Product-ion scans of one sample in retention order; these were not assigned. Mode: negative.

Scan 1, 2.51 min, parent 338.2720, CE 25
338.271=100
246.430=8
126.904=6
103.031=6
94.139=7

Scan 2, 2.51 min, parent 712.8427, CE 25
591.897=14
565.441=13
503.058=12
476.085=11
304.916=100
263.026=10
237.075=12
213.999=36
203.908=13
112.986=11

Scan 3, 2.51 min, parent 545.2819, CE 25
545.282=100
408.872=9
278.915=12
167.877=4
84.088=4

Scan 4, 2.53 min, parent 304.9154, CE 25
174.956=100
146.961=17

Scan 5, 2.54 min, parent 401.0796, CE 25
357.089=79
331.110=100
313.099=53
264.940=13
264.875=16
248.905=13
173.816=13
112.985=73
112.042=13

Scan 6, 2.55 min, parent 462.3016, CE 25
462.301=100
354.089=5
196.039=20
190.929=8
174.956=18
165.879=4
140.012=11

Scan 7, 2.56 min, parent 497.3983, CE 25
364.414=66
363.231=72
351.266=100
215.773=83
170.119=94

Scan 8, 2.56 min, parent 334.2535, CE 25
300.948=15
299.864=16
258.056=15
249.907=16
215.949=14
174.956=30
154.933=18
152.894=14
129.975=100
112.985=24

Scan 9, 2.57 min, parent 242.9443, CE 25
174.956=100
146.961=26

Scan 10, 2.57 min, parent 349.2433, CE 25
349.243=100
320.947=9
302.938=13
290.935=8
218.983=9
212.933=9
181.008=4
174.957=5
146.962=4
96.960=4

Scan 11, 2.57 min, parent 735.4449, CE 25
707.501=9
657.469=100
620.380=12
539.424=49
486.439=9
255.114=48
215.845=11
158.028=14
114.038=26
112.985=9

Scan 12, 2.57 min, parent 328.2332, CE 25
282.858=15
241.052=16
240.066=17
214.133=19
214.111=19
191.947=100
174.956=49
146.960=14
146.923=19
90.933=14

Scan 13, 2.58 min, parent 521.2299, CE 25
453.243=45
407.242=25
385.256=55
351.268=67
316.889=24
248.960=31
248.902=16
180.974=27
174.955=16
112.985=100

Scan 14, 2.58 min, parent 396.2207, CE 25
396.218=41
328.233=28
301.946=20
213.800=46
191.947=100
174.956=41
126.904=13
106.900=14
100.967=36

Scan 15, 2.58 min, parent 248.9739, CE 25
248.974=100
180.924=8
180.912=16
112.985=98

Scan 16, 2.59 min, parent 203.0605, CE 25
203.060=22
201.044=4
161.013=100
158.997=5
157.000=7
118.966=8
114.938=10

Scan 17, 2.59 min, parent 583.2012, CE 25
515.215=44
469.208=92
423.219=39
378.862=17
313.366=11
310.932=17
310.872=12
242.943=100
216.163=16
174.956=96

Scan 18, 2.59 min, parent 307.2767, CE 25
307.276=100
278.944=10
260.933=9
238.880=7
214.927=9
176.961=9
174.956=18
112.985=11
111.056=5
102.956=56

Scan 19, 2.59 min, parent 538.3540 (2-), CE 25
478.332=100
470.228=13
392.650=11
278.917=19
244.448=11
129.976=12
90.114=11

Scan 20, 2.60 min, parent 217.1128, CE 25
217.113=19
175.065=100
159.860=22
148.959=10
148.950=31
146.961=29
133.018=19
127.870=20
96.960=17
87.008=9

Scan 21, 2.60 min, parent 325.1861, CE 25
325.185=100
250.774=6
189.008=24
174.956=15
146.961=6
145.941=6
144.942=8
126.904=10
117.025=4

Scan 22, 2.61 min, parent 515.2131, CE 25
515.214=16
469.207=87
423.220=92
400.857=6
357.410=5
310.871=14
242.944=63
179.821=5
174.956=100
112.985=6

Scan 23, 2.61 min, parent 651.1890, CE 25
537.200=34
515.214=65
469.208=79
446.853=26
378.867=26
310.931=33
304.920=21
255.953=29
242.945=78
174.956=100

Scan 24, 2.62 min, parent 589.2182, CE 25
543.157=28
453.237=52
407.241=47
385.254=81
351.266=69
316.888=37
248.961=51
180.973=33
174.955=34
112.985=100

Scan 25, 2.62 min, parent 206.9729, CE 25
206.973=52
162.983=100
118.992=15

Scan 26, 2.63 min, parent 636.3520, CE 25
307.196=9
296.884=9
283.729=9
112.985=100
80.022=7

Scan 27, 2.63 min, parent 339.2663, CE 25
301.908=46
288.903=80
270.891=53
163.112=100
158.928=53
126.904=60
114.937=48

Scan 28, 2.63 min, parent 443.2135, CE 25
443.214=100
407.238=25
385.260=35
377.457=16
351.268=81
307.278=23
306.920=17
238.930=20
174.955=30
102.956=52

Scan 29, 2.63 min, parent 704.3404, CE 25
417.652=7
264.248=6
251.780=6
168.987=6
112.985=100

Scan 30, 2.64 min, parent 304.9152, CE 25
304.915=4
174.956=100
146.961=18

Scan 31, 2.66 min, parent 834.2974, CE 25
460.255=11
242.943=26
215.023=22
215.003=16
174.956=100
112.985=10
85.020=10

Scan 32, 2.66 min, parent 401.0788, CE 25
385.737=14
357.087=97
331.111=100
313.100=60
291.696=16
248.907=22
215.852=26
180.973=20
112.985=78

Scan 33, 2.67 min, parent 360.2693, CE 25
334.809=29
298.017=27
292.930=30
277.741=29
224.939=48
202.895=30
157.011=100

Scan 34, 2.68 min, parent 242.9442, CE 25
174.956=100
146.961=28

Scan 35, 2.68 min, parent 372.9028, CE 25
304.915=46
174.956=100
146.961=4

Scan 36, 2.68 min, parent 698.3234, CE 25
290.709=9
267.073=7
262.729=7
174.956=100
161.184=7
146.961=24
112.985=13

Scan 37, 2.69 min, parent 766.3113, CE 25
681.638=10
513.587=8
217.930=8
213.795=8
200.083=8
174.956=100
112.985=8
102.025=8

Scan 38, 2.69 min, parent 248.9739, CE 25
248.974=93
180.924=8
180.912=15
112.985=100

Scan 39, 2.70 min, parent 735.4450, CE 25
657.463=100
539.426=47
427.369=12
401.268=12
322.208=10
255.115=41
215.062=24
174.055=19
114.038=18
112.985=19

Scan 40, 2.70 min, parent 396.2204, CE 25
396.220=45
394.217=15
328.235=61
191.947=100
189.169=14
174.956=36
119.850=13
114.037=13
100.967=77
97.954=12

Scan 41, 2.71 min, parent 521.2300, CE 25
453.244=20
407.241=23
385.255=41
351.268=45
316.890=31
248.962=42
248.902=17
180.974=30
174.957=15
112.985=100

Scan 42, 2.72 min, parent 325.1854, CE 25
325.185=100
279.858=4
252.880=3
189.931=3
189.008=16
188.949=5
174.956=9
146.961=6
144.903=5
108.923=4

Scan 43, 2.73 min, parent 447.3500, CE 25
242.944=29
174.956=100

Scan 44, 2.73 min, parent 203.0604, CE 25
203.060=22
161.013=100
158.997=5
156.999=11
118.966=10
114.938=8

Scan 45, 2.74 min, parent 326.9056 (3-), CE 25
286.037=6
283.244=35
215.432=7
215.412=7
190.928=100
174.956=95
146.960=8
146.938=90
146.901=10
102.948=14

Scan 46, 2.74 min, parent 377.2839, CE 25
377.284=60
333.293=100
276.270=8
265.145=7
240.962=8
240.930=7
174.955=9
157.011=6
111.055=12
104.953=7

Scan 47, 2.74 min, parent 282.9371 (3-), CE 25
831.911=11
555.561=11
474.058=10
273.589=11
226.779=11
217.938=10
214.949=35
174.956=24
152.979=21
146.961=100

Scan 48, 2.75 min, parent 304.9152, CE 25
174.956=100
146.961=18

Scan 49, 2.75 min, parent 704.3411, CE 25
612.750=5
242.944=4
214.892=8
180.973=9
165.129=4
140.987=4
130.061=4
112.985=100

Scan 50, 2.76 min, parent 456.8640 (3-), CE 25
720.596=9
507.032=8
320.885=36
309.547=8
304.915=39
276.898=14
252.916=12
215.772=16
200.983=8
174.956=100

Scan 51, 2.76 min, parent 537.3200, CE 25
537.322=100
356.830=10
284.253=10
269.804=10
248.961=12
217.945=12
174.957=17
112.985=35

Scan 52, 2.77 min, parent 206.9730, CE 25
206.973=51
162.983=100
118.992=15

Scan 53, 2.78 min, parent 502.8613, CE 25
434.877=13
304.916=100
290.199=6
174.956=63
97.952=6

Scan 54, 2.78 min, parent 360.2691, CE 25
355.768=32
292.930=46
224.939=64
162.944=27
157.011=100

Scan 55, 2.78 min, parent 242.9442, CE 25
174.956=100
146.961=27

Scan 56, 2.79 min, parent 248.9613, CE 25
180.924=9
180.912=16
112.985=100

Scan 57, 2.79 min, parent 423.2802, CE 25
423.280=100
409.364=1
308.890=1
286.967=1
286.713=1
218.983=10
215.182=2
174.956=3
96.959=3
82.907=1

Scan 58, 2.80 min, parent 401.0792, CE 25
357.090=88
331.112=100
313.098=61
286.960=15
264.939=22
248.906=16
191.853=11
180.973=15
174.957=26
112.985=88

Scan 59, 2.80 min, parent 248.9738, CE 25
248.974=72
180.923=10
180.912=16
112.985=100

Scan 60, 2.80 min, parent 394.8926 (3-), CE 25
368.995=7
327.235=51
301.915=6
283.244=26
258.918=16
242.944=31
214.532=11
190.928=100
174.956=75
146.938=26

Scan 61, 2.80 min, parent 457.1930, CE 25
457.193=100
411.186=3
404.079=2
320.890=4
304.916=5
276.896=3
214.096=5
174.956=27
160.977=13
118.965=3

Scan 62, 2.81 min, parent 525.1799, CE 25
457.193=100
320.892=6
304.915=30
276.898=7
252.913=11
192.777=6
174.956=72
90.010=5

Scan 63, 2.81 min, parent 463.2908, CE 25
463.292=100
395.222=11
327.237=8
242.943=11
216.787=6
190.929=12
174.956=40
146.938=7
112.985=14
96.959=14

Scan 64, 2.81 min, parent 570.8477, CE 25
525.281=9
434.874=41
379.813=7
304.916=100
174.956=35
173.798=8

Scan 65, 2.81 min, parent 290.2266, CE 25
261.891=10
221.998=10
217.942=10
175.959=12
174.956=100
164.927=10
160.976=9
159.979=28
154.062=13
131.984=12

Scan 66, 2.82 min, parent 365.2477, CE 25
174.956=100
166.924=71
160.976=100
160.865=34
132.140=34
111.092=33
106.076=29

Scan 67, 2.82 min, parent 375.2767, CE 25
359.156=53
331.113=19
306.917=26
291.092=24
174.956=33
112.985=29
102.956=100

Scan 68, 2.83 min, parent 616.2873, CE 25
548.288=25
480.311=100
283.265=61
213.757=15
196.038=14
162.197=5
112.985=9
111.853=5

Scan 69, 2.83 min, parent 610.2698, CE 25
564.265=100
536.129=13
406.870=13
403.196=18
298.002=78
279.993=27
223.965=15
216.270=16
196.039=18
182.992=10

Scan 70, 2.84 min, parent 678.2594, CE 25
604.664=12
564.266=100
451.257=10
413.225=26
325.998=31
298.004=21
236.950=12
174.957=19
112.985=10

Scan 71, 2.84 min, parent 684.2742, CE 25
548.299=17
503.315=7
480.312=100
304.917=8
283.265=41
204.981=6
196.038=11
174.957=7
158.976=6
112.985=20

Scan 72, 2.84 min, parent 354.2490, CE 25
218.983=100
218.952=22
174.956=26
120.524=15
76.471=14
75.176=16

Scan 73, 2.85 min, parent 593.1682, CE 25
457.194=96
304.915=53
251.392=18
214.394=30
214.371=34
174.956=100
99.848=17
93.828=16

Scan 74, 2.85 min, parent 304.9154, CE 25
174.956=100
146.961=17

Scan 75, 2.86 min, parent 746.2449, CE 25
632.250=27
564.263=100
413.225=24
325.996=32
304.939=39
214.043=48
214.024=22
200.079=23
174.956=33
112.985=40

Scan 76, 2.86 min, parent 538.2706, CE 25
538.270=31
480.311=80
423.392=9
283.265=100
253.983=13
174.956=15

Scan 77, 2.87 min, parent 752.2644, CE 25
601.022=16
584.413=16
548.301=29
480.312=100
443.207=17
283.266=32
174.957=19
144.984=15
141.998=15
112.985=64

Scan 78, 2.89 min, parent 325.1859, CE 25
325.185=100
217.942=3
189.008=16
188.949=4
188.931=3
174.956=7
146.961=4
144.943=4
144.903=3
108.923=4

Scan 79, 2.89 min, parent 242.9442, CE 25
174.956=100
146.961=26

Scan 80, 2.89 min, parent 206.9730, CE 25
206.973=47
162.983=100
118.992=14

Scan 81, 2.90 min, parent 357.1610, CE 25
357.161=100
331.109=8
329.167=14
327.151=8
313.100=5
310.919=2
288.937=12
174.956=22
158.978=9
112.985=6

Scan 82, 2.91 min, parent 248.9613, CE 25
180.923=9
180.912=15
112.985=100

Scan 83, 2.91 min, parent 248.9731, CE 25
248.974=44
180.923=8
180.912=15
112.985=100

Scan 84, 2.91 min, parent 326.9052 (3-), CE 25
326.902=6
308.892=7
283.245=22
259.014=5
242.944=8
190.928=93
174.956=100
146.960=7
146.938=93
102.948=12

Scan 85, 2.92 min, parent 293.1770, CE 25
293.179=54
250.921=9
236.106=100
224.939=48
221.155=67
220.147=15
178.949=9
174.956=9
157.012=15
89.023=15

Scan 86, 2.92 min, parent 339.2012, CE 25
339.201=100
310.926=3
292.912=4
288.904=3
271.229=11
215.954=3
203.936=3
202.966=3
158.928=4
134.977=3

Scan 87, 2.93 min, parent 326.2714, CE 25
301.949=8
216.036=12
190.929=51
189.931=13
174.956=95
155.936=7
146.960=8
146.938=100
145.942=16
102.948=16

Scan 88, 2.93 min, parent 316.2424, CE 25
248.904=20
180.972=8
180.912=4
112.985=100

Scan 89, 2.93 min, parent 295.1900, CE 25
295.191=16
266.904=6
248.911=14
227.202=53
226.966=6
180.923=9
174.957=6
164.927=17
158.978=100
130.983=12

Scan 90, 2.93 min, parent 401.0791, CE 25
357.091=60
331.111=97
313.101=48
264.939=23
264.873=14
248.905=26
180.974=12
174.956=21
112.985=100
96.959=12

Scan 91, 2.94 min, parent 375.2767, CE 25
359.156=100
331.112=19
291.092=91
287.119=17
277.243=17
176.962=17
174.956=36
157.122=19
112.985=23
102.956=59

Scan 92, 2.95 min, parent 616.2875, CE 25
548.293=21
530.592=8
480.311=100
304.915=9
283.266=58
244.908=8
196.038=15
174.956=8
150.991=8
112.985=12

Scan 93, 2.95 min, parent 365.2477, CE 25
321.294=56
297.244=35
235.926=47
229.913=22
228.965=33
217.122=21
174.955=100
160.976=60
148.957=18
98.107=15

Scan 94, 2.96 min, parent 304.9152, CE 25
174.956=100
146.961=18

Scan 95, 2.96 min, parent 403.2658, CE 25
403.266=100
289.247=3
198.923=12
174.956=8
154.932=10
112.985=12
110.941=3

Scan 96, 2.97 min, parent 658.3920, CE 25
590.282=46
580.414=45
528.708=25
324.293=25
273.128=26
255.115=86
229.135=100
174.957=31
114.039=23
112.985=69

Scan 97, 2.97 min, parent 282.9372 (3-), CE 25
254.914=9
254.881=12
214.949=34
174.956=11
152.977=8
152.950=9
146.961=100
125.366=8
94.080=9
78.958=9

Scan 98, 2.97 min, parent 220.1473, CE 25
220.147=100
191.992=11
177.035=10
173.981=7
172.976=5
140.888=4
89.023=4

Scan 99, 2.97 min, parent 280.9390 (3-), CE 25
732.915=12
280.941=13
234.933=100
216.923=22
214.845=14
212.933=78
212.102=10
148.957=12
118.966=12
112.986=11

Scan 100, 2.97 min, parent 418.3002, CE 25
418.302=100
350.841=4
304.913=4
174.956=12
117.044=3
90.054=3

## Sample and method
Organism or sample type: Homo sapiens
Instrument: ABI Sciex 6600 TripleTOF
Genotype: wild type
Strain: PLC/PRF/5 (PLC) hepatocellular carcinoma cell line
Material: Cultured cells
This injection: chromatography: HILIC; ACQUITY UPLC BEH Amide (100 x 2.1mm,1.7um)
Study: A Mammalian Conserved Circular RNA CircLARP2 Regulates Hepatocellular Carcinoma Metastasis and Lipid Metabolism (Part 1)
